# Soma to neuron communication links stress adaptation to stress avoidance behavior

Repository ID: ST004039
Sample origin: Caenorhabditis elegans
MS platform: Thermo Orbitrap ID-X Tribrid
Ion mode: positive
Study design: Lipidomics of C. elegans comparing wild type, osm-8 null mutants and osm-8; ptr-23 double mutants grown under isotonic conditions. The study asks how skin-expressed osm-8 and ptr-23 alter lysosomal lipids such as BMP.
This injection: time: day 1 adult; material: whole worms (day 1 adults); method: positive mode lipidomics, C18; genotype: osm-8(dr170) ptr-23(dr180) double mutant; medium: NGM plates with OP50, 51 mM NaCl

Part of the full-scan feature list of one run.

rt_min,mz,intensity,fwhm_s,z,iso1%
1.51,626.354,1.6e5,6,-,-
1.51,674.365,1.5e5,23,-,-
1.54,452.249,2.6e5,287,-,-
1.54,452.277,1.9e5,8,-,-
1.54,650.366,1.9e5,30,-,-
1.54,323.146,1.7e5,132,-,-
1.54,288.290,1.7e5,11,-,-
1.54,335.189,1.6e5,140,-,-
1.54,332.170,1.5e5,134,-,-
1.54,280.263,1.5e5,6,-,-
1.56,576.369,3.7e5,20,2,58
1.56,613.406,2.6e5,9,-,-
1.56,253.216,2.5e5,43,-,-
1.56,385.183,2.1e5,119,-,-
1.56,265.079,1.9e5,11,-,-
1.56,304.212,1.7e5,131,-,-
1.59,251.201,8.8e5,14,1,18
1.59,274.165,3.3e5,144,-,-
1.61,334.186,8.7e5,318,-,-
1.61,360.238,3.1e5,120,-,-
1.61,434.275,2.6e5,140,-,-
1.61,339.253,2.5e5,38,-,-
1.61,408.223,2.4e5,145,-,-
1.61,394.244,1.9e5,146,-,-
1.61,430.280,1.6e5,53,-,-
1.61,390.285,1.5e5,53,-,-
1.64,641.437,3.9e5,11,1,38
1.64,255.123,2.2e5,167,-,-
1.64,257.138,2.2e5,143,-,-
1.64,364.197,1.9e5,143,-,-
1.64,474.306,1.8e5,46,-,-
1.64,402.285,1.7e5,56,-,-
1.66,395.206,1.1e6,9,1,21
1.66,467.227,1.0e6,9,1,28
1.66,266.150,3.9e5,11,-,-
1.66,568.348,3.1e5,6,-,-
1.66,711.407,2.9e5,15,1,46
1.66,374.254,2.7e5,119,-,-
1.66,288.181,2.5e5,144,-,-
1.66,656.356,2.3e5,20,-,-
1.66,938.502,1.9e5,73,1,57
1.66,505.184,1.8e5,8,-,-
1.66,587.332,1.8e5,15,1,56
1.66,510.291,1.7e5,131,-,-
1.69,489.209,1.7e6,9,1,24
1.69,554.332,9.7e5,9,1,33
1.69,318.191,8.5e5,151,-,-
1.69,696.387,6.7e5,24,1,54
1.69,525.281,5.7e5,9,1,32
1.69,492.308,3.0e5,11,1,45
1.69,510.270,2.6e5,11,-,-
1.69,406.280,1.8e5,120,-,-
1.69,540.317,1.6e5,12,-,-
1.69,339.141,1.6e5,117,-,-
1.69,305.247,1.5e5,38,-,-
1.71,384.311,1.3e6,11,1,25
1.71,392.228,4.8e5,151,-,-
1.71,294.206,2.5e5,11,-,-
1.71,285.170,2.5e5,149,-,-
1.71,414.227,2.0e5,12,-,-
1.71,491.287,2.0e5,15,2,46
1.71,442.258,1.9e5,12,-,-
1.71,383.168,1.8e5,117,-,-
1.71,321.279,1.7e5,23,-,-
1.71,311.146,1.6e5,132,-,-
1.74,388.242,7.7e5,11,1,24
1.74,857.464,4.3e5,18,1,42
1.74,251.128,2.7e5,12,-,-
1.74,336.253,1.5e5,11,-,-
1.76,446.326,1.5e6,11,1,32
1.76,323.258,9.4e5,21,1,21
1.76,367.321,3.2e5,15,-,-
1.76,298.347,3.1e5,11,-,-
1.76,255.232,1.9e5,20,-,-
1.76,253.144,1.7e5,252,-,-
1.79,433.178,1.3e6,14,1,27
1.79,478.235,1.0e6,14,1,32
1.79,267.232,7.2e5,26,1,21
1.79,450.204,5.5e5,15,1,25
1.79,384.347,2.9e5,18,-,-
1.79,491.231,2.9e5,9,-,-
1.81,503.325,1.5e6,11,1,34
1.81,472.290,8.9e5,14,1,30
1.81,256.227,7.2e5,12,1,15
1.81,376.233,5.0e5,143,-,-
1.81,343.154,2.2e5,12,-,-
1.81,904.551,2.1e5,17,1,50
1.81,444.296,1.7e5,132,-,-
1.84,480.308,1.7e6,11,1,24
1.84,564.306,1.2e6,12,1,32
1.84,304.175,3.0e5,327,-,-
1.84,274.274,2.3e5,24,-,-
1.84,522.259,2.1e5,8,-,-
1.84,778.429,1.8e5,21,1,55
1.84,370.332,1.7e5,46,-,-
1.84,728.413,1.7e5,21,-,-
1.84,528.411,1.6e5,18,-,-
1.87,336.202,4.2e5,151,-,-
1.87,372.311,3.6e5,9,1,21
1.87,422.326,3.6e5,9,1,25
1.87,678.377,2.5e5,20,1,35
1.87,342.300,2.3e5,18,-,-
1.89,640.361,1.7e6,23,1,32
1.89,561.364,1.4e6,14,2,67
1.89,1121.721,6.7e5,14,1,67
1.89,374.327,3.4e5,11,-,-
1.89,340.285,1.9e5,18,-,-
1.89,374.579,1.9e5,14,3,58
1.92,431.295,3.0e5,17,-,-
1.92,484.384,2.4e5,14,-,-
1.92,478.301,2.2e5,55,-,-
1.92,923.511,1.8e5,62,-,-
1.92,294.243,1.6e5,32,-,-
1.92,282.243,1.5e5,14,-,-
1.94,357.215,7.9e5,8,2,48
1.94,735.404,7.1e5,9,1,32
1.94,286.274,6.9e5,11,1,14
1.94,268.264,6.4e5,11,1,16
1.94,440.358,2.8e5,15,-,-
1.97,396.332,3.0e5,15,-,-
1.97,605.390,2.5e5,38,-,-
1.97,335.279,2.4e5,15,-,-
1.97,313.144,2.3e5,6,-,-
1.97,355.284,2.0e5,70,-,-
1.97,315.180,1.5e5,143,-,-
1.99,567.364,1.3e6,12,1,28
1.99,645.937,6.8e5,17,2,72
1.99,476.277,5.1e5,14,1,43
1.99,430.961,4.1e5,24,-,-
1.99,540.306,2.7e5,12,-,-
1.99,598.884,2.4e5,8,-,-
1.99,742.477,2.3e5,11,-,-
1.99,352.306,2.2e5,14,-,-
1.99,373.262,1.9e5,9,-,-
1.99,672.387,1.7e5,30,-,-
2.02,468.308,1.5e6,9,1,25
2.02,267.172,9.0e5,12,1,16
2.02,506.324,4.9e5,11,1,30
2.02,328.204,4.6e5,12,-,-
2.02,269.248,4.6e5,20,1,24
2.02,286.157,3.7e5,12,-,-
2.02,562.368,3.5e5,14,-,-
2.02,291.253,3.4e5,14,-,-
2.02,646.941,3.0e5,15,-,-
2.02,654.377,2.4e5,26,-,-
2.02,528.272,2.1e5,6,-,-
2.04,334.178,7.8e5,12,1,19
2.04,410.238,1.6e5,141,-,-
2.07,398.326,5.2e5,9,1,22
2.07,669.396,1.5e5,36,-,-
2.09,616.361,4.5e5,21,1,34
2.09,448.342,2.6e5,11,-,-
2.09,292.225,1.6e5,11,-,-
2.09,281.165,1.5e5,9,-,-
2.12,682.371,5.2e5,21,1,41
2.12,666.377,3.9e5,18,1,38
2.12,922.507,3.5e5,62,-,-
2.12,329.157,1.9e5,116,-,-
2.12,736.419,1.9e5,20,1,46
2.12,326.269,1.7e5,24,-,-
2.14,426.262,3.3e5,6,-,-
2.14,798.391,1.9e5,6,-,-
2.17,579.293,5.3e5,11,1,41
2.17,452.277,4.2e5,8,-,-
2.17,698.403,2.8e5,30,1,45
2.17,605.892,1.8e5,39,-,-
2.17,680.392,1.6e5,26,-,-
2.19,324.217,1.5e6,14,1,21
2.19,332.331,8.3e5,11,-,-
2.19,317.115,8.2e5,12,-,-
2.19,399.251,6.5e5,12,1,25
2.19,395.100,2.9e5,14,-,-
2.19,377.127,2.0e5,12,-,-
2.19,658.371,1.7e5,35,-,-
2.19,566.344,1.7e5,30,1,39
2.22,258.243,6.8e5,11,1,16
2.22,386.326,5.4e5,9,1,28
2.22,668.393,3.1e5,47,-,-
2.22,516.306,1.6e5,9,-,-
2.22,630.479,1.6e5,18,-,-
2.24,566.322,3.2e5,21,-,-
2.24,542.426,2.6e5,23,1,35
2.24,314.269,2.0e5,14,-,-
2.24,586.453,1.8e5,20,-,-
2.24,442.353,1.7e5,14,-,-
2.27,692.392,6.3e5,20,1,42
2.27,295.263,3.6e5,21,1,23
2.27,634.371,3.0e5,8,-,-
2.27,812.421,2.3e5,8,-,-
2.27,333.334,2.1e5,11,-,-
2.27,466.265,1.7e5,144,-,-
2.27,1040.626,1.5e5,26,-,-
2.30,655.398,4.0e5,32,-,-
2.30,436.254,3.7e5,123,-,-
2.30,643.380,2.9e5,26,-,-
2.30,267.159,2.7e5,196,-,-
2.30,320.258,2.6e5,11,-,-
2.30,391.321,2.1e5,24,-,-
2.32,378.212,1.2e6,321,-,-
2.32,440.277,5.3e5,8,-,-
2.32,598.382,3.1e5,8,-,-
2.32,322.186,2.7e5,152,-,-
2.32,378.249,2.1e5,143,-,-
2.32,454.265,2.0e5,61,-,-
2.32,520.817,2.0e5,30,2,83
2.32,351.253,1.9e5,44,-,-
2.32,480.280,1.5e5,119,-,-
2.32,1195.758,1.5e5,11,-,-
2.35,424.342,9.3e5,9,1,24
2.35,498.400,3.2e5,21,1,31
2.35,434.238,2.5e5,340,-,-
2.35,636.387,2.0e5,15,-,-
2.35,379.321,1.7e5,64,-,-
2.37,502.293,1.5e6,8,1,30
2.37,706.408,1.2e6,20,1,46
2.37,454.374,4.5e5,21,1,23
2.37,300.326,2.4e5,12,-,-
2.37,272.149,2.0e5,163,-,-
2.37,739.972,1.9e5,35,2,81
2.37,506.333,1.5e5,59,-,-
2.40,642.377,7.7e5,29,-,-
2.40,682.408,7.4e5,24,1,42
2.40,504.306,3.1e5,11,-,-
2.42,888.501,1.6e5,53,-,-
2.45,513.809,5.3e5,8,2,58
2.45,674.403,4.7e5,15,1,36
2.45,410.348,4.4e5,20,-,-
2.45,1026.611,4.0e5,8,1,55
2.45,337.274,3.6e5,15,-,-
2.45,349.295,3.2e5,15,-,-
2.45,756.444,2.7e5,27,-,-
2.47,296.258,7.6e5,12,1,23
2.47,272.295,6.8e5,9,1,23
2.47,655.900,3.4e5,27,-,-
2.47,500.275,2.9e5,6,-,-
2.47,906.512,2.7e5,93,1,62
2.47,366.321,2.7e5,17,-,-
2.47,322.295,1.8e5,15,-,-
2.47,380.239,1.8e5,11,-,-
2.47,520.313,1.7e5,30,-,-
2.50,542.322,8.6e5,11,1,26
2.50,305.269,5.4e5,15,1,20
2.50,300.181,2.5e5,146,-,-
2.50,718.408,1.8e5,35,-,-
2.50,327.251,1.6e5,17,-,-
2.52,440.277,6.3e5,8,-,-
2.52,290.196,2.2e5,146,-,-
2.52,656.391,2.1e5,24,-,-
2.55,258.222,3.9e5,11,-,-
2.55,494.296,1.7e5,105,-,-
2.55,678.478,1.5e5,12,-,-
2.55,273.185,1.5e5,9,-,-
2.57,580.361,5.9e5,17,1,34
2.57,842.453,2.9e5,8,-,-
2.57,363.221,1.9e5,148,-,-
2.57,604.360,1.8e5,33,-,-
2.57,502.274,1.6e5,12,-,-
2.60,326.378,9.2e5,12,-,-
2.60,622.371,5.3e5,9,1,37
2.60,692.413,2.1e5,9,-,-
2.60,394.329,1.6e5,9,-,-
2.60,720.424,1.6e5,20,-,-
2.60,718.429,1.5e5,21,-,-
2.62,618.376,1.4e6,24,-,-
2.62,372.347,4.2e5,14,-,-
2.62,408.259,3.9e5,117,-,-
2.62,634.452,2.6e5,14,-,-
2.62,556.442,2.3e5,27,-,-
2.62,600.468,1.8e5,21,-,-
2.62,898.507,1.8e5,123,-,-
2.65,432.296,3.1e5,49,-,-
2.65,258.279,2.9e5,11,-,-
2.65,344.207,2.3e5,313,-,-
2.65,478.264,1.7e5,116,-,-
2.65,550.322,1.5e5,114,-,-
2.68,590.426,2.8e5,14,-,-
2.68,327.381,2.2e5,11,-,-
2.68,450.358,2.0e5,9,-,-
2.68,403.233,1.7e5,36,-,-
2.70,506.287,5.5e5,8,1,37
2.70,619.380,5.1e5,24,-,-
2.70,1334.894,4.9e5,15,-,-
2.70,546.400,3.7e5,14,1,26
2.70,512.416,2.9e5,29,-,-
2.70,684.387,2.3e5,36,1,44
2.70,724.419,1.7e5,32,-,-
2.73,445.636,7.1e5,15,3,76
2.73,306.240,5.7e5,11,-,-
2.73,570.825,4.8e5,8,2,53
2.73,468.389,3.7e5,24,-,-
2.73,564.295,3.4e5,6,1,45
2.73,502.374,3.3e5,15,1,44
2.73,379.216,2.5e5,164,-,-
2.73,592.327,2.1e5,8,-,-
2.73,1140.643,1.8e5,6,-,-
2.75,1165.747,1.4e6,15,1,76
2.75,346.274,4.9e5,12,-,-
2.75,389.254,4.5e5,15,-,-
2.75,700.418,4.1e5,18,1,38
2.75,515.384,2.0e5,8,-,-
2.75,820.459,1.5e5,17,-,-
2.78,662.403,5.9e5,15,1,36
2.80,325.274,6.2e5,9,-,-
2.80,424.363,4.1e5,24,-,-
2.80,488.274,2.5e5,9,-,-
2.80,908.620,2.3e5,8,-,-
2.83,504.308,1.6e6,8,1,31
2.83,694.408,2.9e5,26,-,-
2.83,764.433,2.0e5,17,-,-
2.83,454.814,1.7e5,8,-,-
2.85,530.322,1.5e6,11,1,32
2.85,644.392,9.3e5,27,-,-
2.85,592.360,4.2e5,15,1,26
2.85,568.337,3.6e5,11,-,-
2.85,307.263,3.4e5,32,-,-
2.85,594.376,3.3e5,11,1,40
2.85,458.348,2.5e5,15,-,-
2.85,380.337,2.5e5,23,-,-
2.85,363.311,2.2e5,21,-,-
2.85,376.269,2.2e5,84,-,-
2.85,414.321,2.0e5,55,-,-
2.85,534.328,1.5e5,78,-,-
2.88,786.503,6.8e5,11,1,57
2.88,423.220,3.3e5,15,-,-
2.88,393.755,2.7e5,12,2,60
2.88,608.393,2.1e5,14,-,-
2.88,916.518,2.0e5,82,-,-
2.88,661.391,1.9e5,27,-,-
2.90,400.342,1.0e6,9,1,22
2.90,506.296,1.8e5,52,-,-
2.93,272.258,7.0e5,11,-,-
2.93,694.429,5.3e5,12,1,49
2.93,571.326,3.0e5,5,-,-
2.93,744.444,2.2e5,17,-,-
2.93,732.423,2.0e5,17,1,54
2.93,786.455,1.5e5,27,-,-
2.95,322.274,8.8e5,12,1,20
2.95,457.400,7.6e5,9,1,28
2.95,309.279,6.4e5,29,1,25
2.95,708.424,5.3e5,26,1,41
2.95,610.371,3.3e5,12,1,47
2.98,602.351,1.8e6,18,1,39
2.98,636.387,1.1e6,8,1,34
3.00,615.346,7.1e5,18,1,33
3.00,492.324,5.8e5,6,-,-
3.00,660.387,4.1e5,30,-,-
3.00,746.439,4.0e5,15,1,49
3.00,645.396,3.9e5,26,-,-
3.00,732.444,3.4e5,14,1,43
3.00,319.284,3.0e5,21,-,-
3.03,475.297,3.1e5,6,-,-
3.03,534.355,2.1e5,11,-,-
3.03,632.877,2.1e5,9,2,47
3.06,557.293,5.4e5,17,1,39
3.06,579.275,3.9e5,20,-,-
3.06,1335.897,3.3e5,15,1,35
3.06,526.022,2.4e5,20,-,-
3.08,494.287,2.8e5,8,-,-
3.08,730.428,2.4e5,32,-,-
3.08,275.258,1.9e5,20,-,-
3.08,478.301,1.9e5,75,-,-
3.08,318.227,1.7e5,59,-,-
3.11,525.353,4.3e5,15,3,98
3.11,389.588,3.2e5,8,-,-
3.11,370.368,3.2e5,6,-,-
3.11,626.381,1.6e5,9,-,-
3.13,670.408,4.9e5,27,1,39
3.13,518.322,2.1e5,8,-,-
3.13,686.402,2.0e5,26,-,-
3.16,676.418,1.4e6,11,1,38
3.16,702.953,1.2e6,12,2,85
3.16,468.971,6.3e5,12,3,63
3.16,632.392,5.4e5,29,1,35
3.16,787.526,4.0e5,14,2,112
3.16,1404.899,3.0e5,12,1,89
3.16,270.279,2.2e5,11,-,-
3.16,281.247,2.2e5,169,-,-
3.16,622.409,2.2e5,20,1,38
3.18,438.379,7.4e5,23,1,27
3.18,482.405,6.7e5,26,1,25
3.18,311.294,4.7e5,27,-,-
3.18,755.469,3.8e5,8,-,-
3.18,492.280,2.1e5,170,-,-
3.18,698.400,1.5e5,15,-,-
3.21,416.373,1.9e5,14,-,-
3.21,329.196,1.6e5,144,-,-
3.23,339.289,1.3e6,9,1,25
3.23,684.423,1.0e6,24,1,43
3.23,502.290,9.7e5,8,-,-
3.23,1008.701,6.4e5,8,1,56
3.23,1001.657,3.6e5,6,-,-
3.23,575.345,2.3e5,8,-,-
3.23,443.334,2.3e5,44,-,-
3.23,316.285,1.8e5,9,-,-
3.23,722.440,1.7e5,17,-,-
3.23,759.463,1.6e5,27,-,-
3.23,498.657,1.5e5,9,-,-
3.26,896.464,1.0e6,6,1,55
3.26,608.393,8.3e5,11,1,40
3.26,1018.582,3.6e5,6,1,43
